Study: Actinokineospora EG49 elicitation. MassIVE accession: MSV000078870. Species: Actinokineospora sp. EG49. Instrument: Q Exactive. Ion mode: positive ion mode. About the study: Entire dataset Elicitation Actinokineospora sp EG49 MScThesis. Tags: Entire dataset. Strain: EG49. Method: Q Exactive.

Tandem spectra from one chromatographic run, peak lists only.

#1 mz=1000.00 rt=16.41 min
++++, > 50 %:
87.0040, 98.9841, 113.9636
+++, 20–50 %:
70.0653, 72.9372, 77.9987, 90.9476
++, 5–20 %:
53.0026, 56.9651, 57.0702, 58.0654, 59.0494, 63.9979, 72.0444, 74.9976, 84.0807, 84.9596, 86.0964, 88.0042, 88.0756, 98.0600, 99.9479, 106.9918, 108.9582, 115.9639, 131.9740, 149.0232
+, ≤ 5 %:
55.0545

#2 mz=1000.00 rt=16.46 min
++++, > 50 %:
98.9842, 113.9637
+++, 20–50 %:
77.9988, 87.0041
++, 5–20 %:
53.0026, 56.9651, 57.0702, 58.0654, 63.9979, 70.0653, 72.9372, 84.0808, 84.9597, 86.0964, 88.0042, 88.0757, 90.9477, 108.9582, 115.9639, 131.9741, 149.0233
+, ≤ 5 %:
55.0546, 59.0494, 60.0447, 72.0445, 98.0600, 99.9479, 106.9919

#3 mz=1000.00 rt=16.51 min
++++, > 50 %:
98.9842, 113.9636
+++, 20–50 %:
70.0653, 77.9987, 87.0040
++, 5–20 %:
53.0025, 55.0546, 56.9651, 57.0702, 58.0654, 63.9979, 72.9372, 84.0808, 84.9596, 86.0964, 88.0042, 88.0756, 90.9476, 108.9582, 115.9639, 131.9740, 149.0231
+, ≤ 5 %:
59.0494, 60.0447, 72.0444, 98.0599, 99.9479, 106.9918

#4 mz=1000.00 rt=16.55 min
++++, > 50 %:
87.0041, 98.9842, 113.9637
+++, 20–50 %:
70.0653, 77.9988
++, 5–20 %:
53.0026, 56.9651, 57.0702, 58.0654, 63.9980, 72.9372, 74.9977, 84.0808, 84.9596, 86.0964, 88.0042, 88.0756, 90.9477, 108.9582, 115.9640, 131.9741, 149.0232
+, ≤ 5 %:
55.0546, 72.0444, 98.0600, 99.9479, 106.9918, 121.0647

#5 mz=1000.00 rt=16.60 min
++++, > 50 %:
87.0040, 98.9842, 113.9636
+++, 20–50 %:
58.0654, 70.0653, 72.9372, 77.9988
++, 5–20 %:
53.0026, 56.9651, 63.9979, 72.0444, 74.9976, 84.0807, 84.9596, 86.0964, 88.0042, 88.0756, 90.9476, 99.9479, 108.9582, 115.9639, 131.9740, 149.0232
+, ≤ 5 %:
57.0702, 60.0446, 62.9292, 98.0600, 106.9918

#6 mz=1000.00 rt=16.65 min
++++, > 50 %:
87.0040, 98.9842, 113.9637
+++, 20–50 %:
56.9651, 58.0654, 70.0653, 72.9372, 77.9987, 90.9476
++, 5–20 %:
53.0025, 53.9978, 57.0702, 63.9979, 72.0444, 84.0807, 84.9596, 86.0963, 88.0042, 88.0756, 98.0599, 99.9479, 108.9582, 115.9639, 131.9740, 149.0231
+, ≤ 5 %:
55.0545, 71.0291, 74.9976

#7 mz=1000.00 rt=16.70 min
++++, > 50 %:
87.0041, 98.9843, 113.9637
+++, 20–50 %:
56.9651, 58.0655, 70.0653, 72.9372, 77.9988, 90.9477
++, 5–20 %:
53.0026, 57.0702, 63.9980, 72.0445, 84.0808, 84.9597, 86.0964, 88.0042, 88.0757, 99.9479, 106.9919, 108.9582, 115.9639, 131.9741, 149.0232
+, ≤ 5 %:
53.9978, 74.9977, 79.0178, 98.0600

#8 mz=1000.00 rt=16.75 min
++++, > 50 %:
87.0040, 98.9841, 113.9636
+++, 20–50 %:
56.9651, 70.0652, 72.9372, 77.9987, 90.9476
++, 5–20 %:
53.0025, 57.0702, 58.0654, 63.9979, 72.0444, 84.0807, 84.9596, 86.0963, 88.0041, 88.0756, 98.0599, 99.9479, 106.9918, 108.9581, 115.9639, 131.9740, 149.0230
+, ≤ 5 %:
55.0545, 59.0494, 60.0446

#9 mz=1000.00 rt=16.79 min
++++, > 50 %:
87.0040, 98.9842, 113.9636
+++, 20–50 %:
56.9651, 70.0652, 72.9372, 77.9987, 90.9477
++, 5–20 %:
53.0025, 57.0702, 58.0654, 63.9979, 72.0444, 74.9976, 84.0807, 84.9596, 86.0963, 88.0042, 88.0756, 99.9479, 108.9582, 115.9639, 131.9740, 149.0231
+, ≤ 5 %:
70.0126, 79.0178, 98.0599, 106.9918

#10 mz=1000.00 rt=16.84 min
++++, > 50 %:
87.0040, 98.9842, 113.9637
+++, 20–50 %:
56.9651, 70.0653, 72.9372, 77.9988, 90.9477
++, 5–20 %:
53.0025, 53.9978, 57.0702, 58.0654, 60.0446, 63.9979, 72.0444, 74.9976, 79.0178, 84.0807, 84.9596, 86.0964, 88.0042, 88.0756, 98.0599, 99.9479, 108.9581, 115.9639, 131.9740, 149.0232

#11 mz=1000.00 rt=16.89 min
++++, > 50 %:
87.0040, 98.9842, 113.9637
+++, 20–50 %:
56.9651, 70.0653, 72.9372, 77.9988, 90.9477
++, 5–20 %:
53.0026, 55.0546, 57.0702, 58.0654, 60.0446, 63.9979, 72.0445, 74.9976, 84.0808, 84.9597, 86.0964, 88.0042, 88.0756, 98.0600, 99.9479, 108.9582, 115.9640, 131.9741, 149.0232
+, ≤ 5 %:
71.0292

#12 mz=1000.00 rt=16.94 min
++++, > 50 %:
87.0040, 113.9636
+++, 20–50 %:
56.9651, 70.0652, 72.9372, 77.9988, 98.9842
++, 5–20 %:
53.0025, 57.0702, 58.0654, 63.9979, 84.0807, 84.9596, 86.0963, 88.0042, 88.0756, 90.9476, 99.9478, 106.9918, 108.9582, 115.9639, 131.9740, 149.0231, 282.0732
+, ≤ 5 %:
56.9425, 60.0446, 72.0444, 111.9682

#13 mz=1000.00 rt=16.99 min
++++, > 50 %:
87.0040, 98.9842, 113.9637, 282.0733
+++, 20–50 %:
56.9651, 70.0652, 72.9372, 77.9987, 270.0732
++, 5–20 %:
53.0025, 57.0702, 58.0654, 63.9979, 72.0444, 74.9976, 84.0807, 84.9596, 86.0963, 88.0041, 88.0756, 90.9476, 99.9479, 105.0004, 108.9582, 115.9639, 131.9740, 149.0231, 356.0562

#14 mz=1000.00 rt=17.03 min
++++, > 50 %:
282.0734
+++, 20–50 %:
87.0040, 98.9841, 113.9636, 270.0733, 356.0561
++, 5–20 %:
56.9651, 58.0654, 63.9979, 70.0652, 72.9371, 77.9987, 84.0807, 88.0041, 90.9476, 105.0004, 131.9740, 133.0519, 149.0231, 283.0765, 314.0454, 357.0592
+, ≤ 5 %:
53.0025, 77.0055, 86.0963, 88.0756, 108.9581, 271.0764

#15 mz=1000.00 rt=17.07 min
++++, > 50 %:
282.0734
+++, 20–50 %:
270.0735, 356.0561
++, 5–20 %:
77.9987, 87.0040, 98.9841, 105.0005, 113.9636, 271.0766, 283.0766, 314.0455, 357.0594
+, ≤ 5 %:
56.9651, 58.0654, 63.9979, 70.0652, 72.9372, 77.0055, 84.0807, 86.0963, 90.9476, 108.9582, 131.9740, 133.0520, 149.0231, 177.0154, 178.0319, 179.0397

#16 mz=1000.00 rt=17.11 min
++++, > 50 %:
282.0734
+++, 20–50 %:
270.0734, 356.0561
++, 5–20 %:
87.0040, 98.9841, 105.0005, 113.9636, 283.0766, 314.0453, 357.0594
+, ≤ 5 %:
56.9651, 58.0654, 70.0652, 72.9372, 77.0056, 77.9988, 84.0807, 88.0042, 90.9476, 106.0651, 108.9582, 133.0521, 149.0232, 177.0155, 178.0319, 179.0397, 271.0766, 315.0489

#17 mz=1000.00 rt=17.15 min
++++, > 50 %:
282.0733
+++, 20–50 %:
270.0734, 356.0559
++, 5–20 %:
77.9987, 87.0040, 98.9841, 105.0004, 113.9636, 283.0765, 314.0453, 357.0593
+, ≤ 5 %:
56.9650, 58.0654, 63.9979, 70.0652, 72.9372, 77.0055, 84.0807, 88.0756, 90.9475, 106.0650, 133.0520, 177.0155, 178.0318, 179.0396, 271.0765, 358.0515, 430.0015

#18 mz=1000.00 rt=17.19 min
++++, > 50 %:
282.0735
+++, 20–50 %:
113.9637, 270.0735, 356.0562
++, 5–20 %:
70.0653, 72.9372, 77.9988, 84.0807, 87.0040, 98.9842, 105.0005, 271.0767, 283.0767, 314.0454, 357.0595
+, ≤ 5 %:
56.9651, 58.0654, 63.9979, 77.0056, 86.0964, 88.0042, 88.0756, 90.9477, 108.9582, 131.9741, 133.0520, 149.0231, 179.0397

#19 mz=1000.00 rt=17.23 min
++++, > 50 %:
113.9637, 282.0735
+++, 20–50 %:
77.9987, 87.0040, 98.9841, 270.0734, 356.0562
++, 5–20 %:
56.9651, 58.0654, 63.9979, 70.0652, 72.9372, 84.0807, 86.0963, 88.0042, 88.0756, 90.9476, 105.0004, 108.9581, 131.9740, 149.0232, 283.0766, 314.0452
+, ≤ 5 %:
53.0025, 57.0702, 133.0520, 271.0765, 357.0595

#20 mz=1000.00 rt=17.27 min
++++, > 50 %:
87.0040, 113.9637, 282.0734
+++, 20–50 %:
56.9651, 70.0653, 72.9372, 77.9987, 90.9477, 98.9842, 270.0733, 356.0560
++, 5–20 %:
53.0025, 57.0702, 58.0654, 63.9979, 72.0444, 84.0807, 84.9596, 86.0964, 88.0042, 88.0756, 99.9479, 105.0004, 108.9582, 115.9639, 131.9740, 149.0232, 283.0765

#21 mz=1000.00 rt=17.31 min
++++, > 50 %:
87.0040, 113.9637
+++, 20–50 %:
56.9651, 70.0653, 72.9372, 77.9987, 90.9476, 98.9842
++, 5–20 %:
53.0025, 57.0702, 58.0654, 63.9979, 72.0445, 74.9976, 84.0807, 84.9597, 86.0964, 88.0042, 88.0756, 98.0599, 99.9478, 108.9582, 115.9639, 131.9740, 149.0231, 270.0731, 282.0732, 356.0562

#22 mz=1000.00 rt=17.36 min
++++, > 50 %:
87.0040, 113.9636
+++, 20–50 %:
56.9651, 70.0652, 72.9371, 77.9987, 90.9476, 98.9841
++, 5–20 %:
53.0025, 57.0701, 58.0654, 60.0446, 63.9979, 69.0699, 72.0444, 74.9976, 79.0178, 84.0807, 84.9596, 86.0963, 88.0041, 88.0755, 99.9478, 108.9581, 115.9638, 131.9739, 149.0231, 268.2629

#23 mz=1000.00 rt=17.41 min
++++, > 50 %:
87.0040, 113.9637
+++, 20–50 %:
56.9651, 70.0653, 72.9372, 77.9988, 90.9477, 98.9842
++, 5–20 %:
53.0026, 58.0654, 63.9979, 69.0700, 72.0444, 74.9976, 84.0808, 84.9596, 86.0964, 88.0042, 88.0756, 99.9479, 108.9582, 115.9639, 131.9740, 149.0232, 268.2632
+, ≤ 5 %:
55.0546, 71.0292, 106.9919

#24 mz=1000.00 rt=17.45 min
++++, > 50 %:
87.0040, 113.9636
+++, 20–50 %:
56.9651, 70.0653, 77.9987, 90.9476, 98.9841
++, 5–20 %:
53.0025, 55.0545, 57.0702, 58.0654, 63.9979, 69.0700, 72.0444, 72.9372, 79.0178, 84.0807, 84.9596, 86.0963, 88.0042, 88.0756, 99.9478, 108.9581, 115.9638, 131.9740, 149.0231, 268.2631
+, ≤ 5 %:
74.9976

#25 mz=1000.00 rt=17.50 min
++++, > 50 %:
87.0040, 113.9636
+++, 20–50 %:
56.9651, 70.0652, 72.9372, 77.9987, 90.9476, 98.9841
++, 5–20 %:
53.0025, 55.0545, 57.0702, 58.0654, 59.0494, 60.0446, 63.9979, 69.0700, 72.0444, 74.9976, 84.0807, 84.9596, 86.0963, 88.0041, 88.0756, 108.9581, 115.9639, 131.9740, 149.0231, 268.2629

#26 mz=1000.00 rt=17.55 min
++++, > 50 %:
87.0040, 113.9636
+++, 20–50 %:
56.9651, 70.0652, 72.9372, 77.9987, 90.9476, 98.9841
++, 5–20 %:
53.0025, 57.0702, 58.0654, 59.0494, 63.9979, 69.0700, 71.0291, 72.0444, 84.0807, 84.9596, 86.0963, 88.0041, 88.0755, 99.9478, 108.9581, 115.9639, 131.9740, 149.0231, 268.2629
+, ≤ 5 %:
70.0126

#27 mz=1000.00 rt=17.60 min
++++, > 50 %:
87.0040, 113.9636
+++, 20–50 %:
56.9651, 70.0652, 72.9372, 77.9987, 98.9841
++, 5–20 %:
53.0025, 57.0702, 58.0654, 60.0446, 62.9293, 63.9979, 72.0444, 84.0808, 84.9596, 86.0964, 88.0042, 88.0756, 90.9476, 99.9478, 108.9582, 115.9639, 131.9740, 149.0231
+, ≤ 5 %:
55.0546, 79.0178, 106.9918

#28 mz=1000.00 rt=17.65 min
++++, > 50 %:
87.0040, 113.9636
+++, 20–50 %:
56.9651, 70.0653, 72.9372, 77.9987, 90.9476, 98.9842
++, 5–20 %:
53.0026, 53.9978, 55.0546, 57.0702, 58.0654, 59.0494, 63.9979, 72.0444, 74.9976, 84.0808, 84.9596, 86.0964, 88.0042, 88.0756, 99.9479, 108.9582, 115.9639, 131.9740, 149.0232, 149.0959

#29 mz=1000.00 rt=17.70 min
++++, > 50 %:
87.0040, 98.9841, 113.9636
+++, 20–50 %:
56.9651, 70.0652, 72.9372, 77.9987, 90.9476
++, 5–20 %:
53.0025, 55.0545, 57.0702, 58.0654, 62.9292, 63.9979, 72.0444, 74.9976, 84.0807, 84.9596, 86.0963, 88.0042, 88.0756, 98.0599, 99.9478, 108.9581, 115.9639, 131.9740, 149.0231, 149.0959

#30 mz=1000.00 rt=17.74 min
++++, > 50 %:
87.0040, 113.9636
+++, 20–50 %:
56.9651, 70.0652, 72.9372, 77.9987, 90.9476, 98.9841
++, 5–20 %:
53.0025, 53.9978, 57.0702, 58.0654, 60.0446, 63.9979, 71.0292, 79.0178, 84.0807, 84.9596, 86.0963, 88.0042, 88.0756, 98.0599, 99.9479, 108.9582, 115.9639, 131.9740, 149.0231, 149.0959
